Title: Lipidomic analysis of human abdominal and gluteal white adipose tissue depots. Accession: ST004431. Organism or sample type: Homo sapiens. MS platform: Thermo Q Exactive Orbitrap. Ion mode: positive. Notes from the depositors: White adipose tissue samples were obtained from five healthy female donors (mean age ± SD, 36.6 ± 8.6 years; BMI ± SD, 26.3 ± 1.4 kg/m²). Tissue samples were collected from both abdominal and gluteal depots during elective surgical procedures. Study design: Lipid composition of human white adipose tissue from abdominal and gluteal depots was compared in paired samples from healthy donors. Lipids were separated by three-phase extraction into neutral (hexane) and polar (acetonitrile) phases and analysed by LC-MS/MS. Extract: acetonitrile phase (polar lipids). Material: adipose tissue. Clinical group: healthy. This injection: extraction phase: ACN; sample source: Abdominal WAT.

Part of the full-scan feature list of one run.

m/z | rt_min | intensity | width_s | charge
331.2247 | 31.35 | 5.4e4 | 21 | -
265.1420 | 31.35 | 4.7e4 | 13 | -
268.1995 | 31.40 | 9.0e4 | 1169 | -
370.2957 | 31.40 | 6.4e4 | 74 | -
414.8506 | 31.40 | 6.3e4 | 40 | -
675.4159 | 31.40 | 5.6e4 | 24 | -
363.3112 | 31.44 | 9.5e4 | 1088 | -
364.3428 | 31.49 | 1.0e5 | 1253 | -
497.4254 | 31.49 | 9.0e4 | 1112 | -
267.1580 | 31.49 | 8.7e4 | 683 | -
426.2190 | 31.49 | 7.9e4 | 284 | -
803.5448 | 31.49 | 5.7e4 | 48 | -
507.1388 | 31.49 | 5.5e4 | 27 | -
344.2994 | 31.49 | 5.3e4 | 35 | -
261.0773 | 31.53 | 1.8e5 | 358 | -
483.4097 | 31.53 | 1.4e5 | 1282 | -
439.1512 | 31.53 | 7.2e4 | 167 | -
905.7591 | 31.53 | 6.8e4 | 29 | -
315.1790 | 31.53 | 5.8e4 | 19 | -
306.2432 | 31.53 | 5.6e4 | 66 | -
991.8062 | 31.53 | 5.5e4 | 11 | -
298.2461 | 31.53 | 5.5e4 | 69 | -
726.8325 | 31.53 | 5.3e4 | 27 | -
636.8818 | 31.53 | 4.9e4 | 19 | -
565.8197 | 31.58 | 6.0e4 | 96 | -
544.8925 | 31.58 | 6.0e4 | 96 | -
430.2659 | 31.58 | 5.6e4 | 32 | -
261.1492 | 31.62 | 5.7e4 | 58 | -
682.8901 | 31.62 | 5.6e4 | 24 | -
337.2165 | 31.66 | 8.7e4 | 678 | -
270.3160 | 31.66 | 5.3e4 | 16 | -
284.9107 | 31.71 | 1.9e5 | 648 | -
556.9444 | 31.71 | 1.2e5 | 226 | -
627.2374 | 31.71 | 4.9e4 | 16 | -
682.8073 | 31.75 | 3.1e5 | 263 | -
265.2168 | 31.75 | 1.1e5 | 814 | -
263.1647 | 31.75 | 7.2e4 | 35 | -
341.2328 | 31.75 | 5.9e4 | 40 | -
436.8593 | 31.75 | 5.4e4 | 21 | -
1034.7729 | 31.75 | 5.4e4 | 29 | -
481.2848 | 31.80 | 5.7e4 | 29 | -
330.2643 | 31.80 | 5.6e4 | 19 | -
761.2224 | 31.80 | 5.1e4 | 29 | -
496.4220 | 31.84 | 2.7e5 | 1237 | -
886.7693 | 31.84 | 1.5e5 | 202 | -
810.7192 | 31.84 | 5.0e4 | 24 | -
548.8295 | 31.88 | 2.8e5 | 329 | -
684.8044 | 31.88 | 1.9e5 | 271 | -
453.3263 | 31.88 | 1.8e5 | 1242 | -
647.3849 | 31.88 | 1.3e5 | 534 | -
299.1473 | 31.88 | 7.3e4 | 412 | -
396.9248 | 31.88 | 5.8e4 | 29 | -
325.2376 | 31.88 | 5.7e4 | 45 | -
429.2620 | 31.93 | 1.8e5 | 390 | -
888.7670 | 31.93 | 1.1e5 | 210 | -
308.2801 | 31.93 | 1.0e5 | 929 | -
337.2354 | 31.93 | 1.0e5 | 1193 | -
557.8645 | 31.93 | 9.4e4 | 242 | -
270.2146 | 31.93 | 6.3e4 | 42 | -
586.8716 | 31.93 | 6.0e4 | 178 | -
490.8704 | 31.97 | 4.3e5 | 266 | -
385.1549 | 31.97 | 1.7e5 | 643 | -
954.7571 | 31.97 | 1.2e5 | 165 | -
507.8605 | 31.97 | 9.5e4 | 937 | -
464.9124 | 31.97 | 9.2e4 | 319 | -
774.2751 | 31.97 | 5.7e4 | 27 | -
659.2886 | 32.02 | 1.8e5 | 396 | -
371.1019 | 32.02 | 8.6e4 | 777 | -
643.8361 | 32.02 | 8.1e4 | 234 | -
991.8050 | 32.02 | 6.5e4 | 21 | -
255.1960 | 32.02 | 6.2e4 | 93 | -
363.1721 | 32.02 | 6.1e4 | 37 | -
559.5187 | 32.02 | 5.4e4 | 40 | -
354.8951 | 32.06 | 3.8e5 | 305 | -
447.2794 | 32.06 | 2.9e5 | 854 | -
348.9908 | 32.06 | 2.1e5 | 396 | -
275.2587 | 32.06 | 1.6e5 | 846 | -
628.4997 | 32.06 | 1.2e5 | 782 | -
314.2778 | 32.06 | 7.6e4 | 702 | -
357.2042 | 32.06 | 7.0e4 | 80 | -
752.7919 | 32.11 | 1.5e5 | 255 | -
267.1724 | 32.11 | 1.5e5 | 1269 | -
891.7850 | 32.11 | 7.1e4 | 61 | -
881.7622 | 32.11 | 6.5e4 | 80 | -
654.8587 | 32.11 | 6.4e4 | 37 | -
476.3302 | 32.11 | 6.1e4 | 16 | -
310.2370 | 32.11 | 5.1e4 | 21 | -
252.9977 | 32.15 | 1.9e5 | 678 | -
604.7912 | 32.15 | 1.2e5 | 364 | -
488.3594 | 32.15 | 8.2e4 | 1080 | -
1090.7324 | 32.15 | 6.3e4 | 106 | -
698.5944 | 32.15 | 6.1e4 | 40 | -
349.0607 | 32.19 | 2.5e5 | 643 | -
522.3859 | 32.19 | 9.5e4 | 313 | -
251.1631 | 32.19 | 9.0e4 | 435 | -
732.8748 | 32.19 | 6.3e4 | 58 | -
391.3419 | 32.19 | 6.1e4 | 88 | -
546.8325 | 32.24 | 3.8e5 | 462 | -
284.9939 | 32.24 | 1.7e5 | 329 | -
450.8966 | 32.24 | 1.0e5 | 207 | -
